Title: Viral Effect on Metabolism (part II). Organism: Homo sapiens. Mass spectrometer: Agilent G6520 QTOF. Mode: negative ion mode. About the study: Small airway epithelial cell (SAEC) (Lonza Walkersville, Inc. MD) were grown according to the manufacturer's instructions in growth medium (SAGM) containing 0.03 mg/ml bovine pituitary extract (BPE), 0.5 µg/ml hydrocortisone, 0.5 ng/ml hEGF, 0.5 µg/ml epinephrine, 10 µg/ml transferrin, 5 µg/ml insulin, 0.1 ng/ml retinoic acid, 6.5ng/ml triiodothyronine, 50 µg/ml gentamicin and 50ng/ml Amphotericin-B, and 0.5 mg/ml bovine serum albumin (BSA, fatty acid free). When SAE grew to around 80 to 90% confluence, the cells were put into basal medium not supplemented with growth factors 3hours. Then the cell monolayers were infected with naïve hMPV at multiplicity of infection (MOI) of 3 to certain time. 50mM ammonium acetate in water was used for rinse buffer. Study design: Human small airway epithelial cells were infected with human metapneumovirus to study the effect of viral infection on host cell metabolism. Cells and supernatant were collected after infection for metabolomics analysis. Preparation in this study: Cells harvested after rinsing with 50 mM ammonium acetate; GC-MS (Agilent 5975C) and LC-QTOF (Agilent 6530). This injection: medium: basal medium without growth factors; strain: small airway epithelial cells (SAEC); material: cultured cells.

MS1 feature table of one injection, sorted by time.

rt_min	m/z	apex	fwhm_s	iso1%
31.74	347.013	9.9e2	23	-
31.76	330.982	2.9e3	12	-
31.76	194.939	1.8e3	10	-
31.76	448.262	1.3e3	78	-
31.79	327.015	2.0e3	115	-
31.79	271.023	1.7e3	20	-
31.79	250.035	1.2e3	23	-
31.83	194.936	1.6e3	10	-
31.83	204.912	1.0e3	19	-
31.83	309.010	9.8e2	22	-
31.84	234.048	1.5e3	143	-
31.86	233.924	9.6e2	57	-
31.89	269.247	1.3e3	25	-
31.91	434.286	1.0e3	32	-
31.93	194.938	1.6e3	46	-
31.93	288.909	9.7e2	86	-
31.96	352.037	1.5e3	37	-
31.96	365.260	1.3e3	49	-
31.96	325.183	1.3e3	70	-
31.96	188.940	1.2e3	32	-
31.96	366.053	1.1e3	114	-
31.98	271.026	1.5e3	5	-
31.98	430.975	1.5e3	29	-
32.04	307.012	1.9e3	23	-
32.04	345.089	1.5e3	42	-
32.04	156.951	1.3e3	10	-
32.06	237.092	1.1e3	44	-
32.06	265.030	1.0e3	8	-
32.06	194.058	1.0e3	30	-
32.11	176.983	1.2e3	90	-
32.11	196.996	1.1e3	27	-
32.11	780.028	1.0e3	207	-
32.13	291.100	1.6e3	6	-
32.13	286.047	1.2e3	75	-
32.13	461.291	9.6e2	38	-
32.16	327.013	1.6e3	10	-
32.16	269.043	1.2e3	200	-
32.16	397.136	1.1e3	50	-
32.19	311.166	1.2e3	10	-
32.19	459.308	9.7e2	16	-
32.21	291.103	1.3e3	6	-
32.24	307.012	1.6e3	24	-
32.24	344.997	1.4e3	17	-
32.24	263.099	1.3e3	30	-
32.26	255.026	1.9e3	19	-
32.26	352.034	1.2e3	15	-
32.26	447.268	1.1e3	7	-
32.26	237.089	9.7e2	12	-
32.31	311.168	1.4e3	74	-
32.31	480.970	1.2e3	61	-
32.33	271.024	1.6e3	15	-
32.33	318.148	1.3e3	39	-
32.33	156.948	1.1e3	7	-
32.33	287.101	1.0e3	98	-
32.33	250.030	9.6e2	8	-
32.34	344.993	1.4e3	22	-
32.34	383.119	9.7e2	51	37
32.36	447.272	1.3e3	69	-
32.36	132.999	1.3e3	9	-
32.38	174.957	1.7e3	45	-
32.38	262.074	1.6e3	132	-
32.38	388.814	1.1e3	64	-
32.39	291.102	1.5e3	36	-
32.43	263.042	2.5e3	33	-
32.46	156.954	1.0e3	6	-
32.46	237.092	9.8e2	12	-
32.51	269.248	1.1e3	24	-
32.53	365.261	1.1e3	9	-
32.53	195.037	1.1e3	16	-
32.53	352.855	9.6e2	11	-
32.54	263.103	1.2e3	5	-
32.54	325.183	1.2e3	16	-
32.56	255.028	1.9e3	41	-
32.56	183.007	1.3e3	137	-
32.58	194.982	1.1e3	9	-
32.59	744.952	2.1e3	239	-
32.59	117.001	1.1e3	11	-
32.61	286.915	1.5e3	8	-
32.63	263.044	2.3e3	20	-
32.66	276.048	1.3e3	35	-
32.68	269.247	1.3e3	30	-
32.68	186.976	1.1e3	8	-
32.69	255.027	1.9e3	24	-
32.73	271.019	1.4e3	17	-
32.73	352.855	9.7e2	23	-
32.74	233.924	1.1e3	24	-
32.74	316.063	1.0e3	150	-
32.74	706.993	1.0e3	73	-
32.78	344.987	1.3e3	10	-
32.79	325.186	1.4e3	22	-
32.79	292.892	1.3e3	99	-
32.79	263.102	1.1e3	9	-
32.79	195.040	1.0e3	21	-
32.81	196.997	1.1e3	19	-
32.83	330.982	2.6e3	11	-
32.88	414.252	1.3e3	81	-
32.88	250.032	1.1e3	9	-
32.89	237.091	1.2e3	62	-
32.91	248.050	2.0e3	59	-
32.93	194.938	1.7e3	103	-
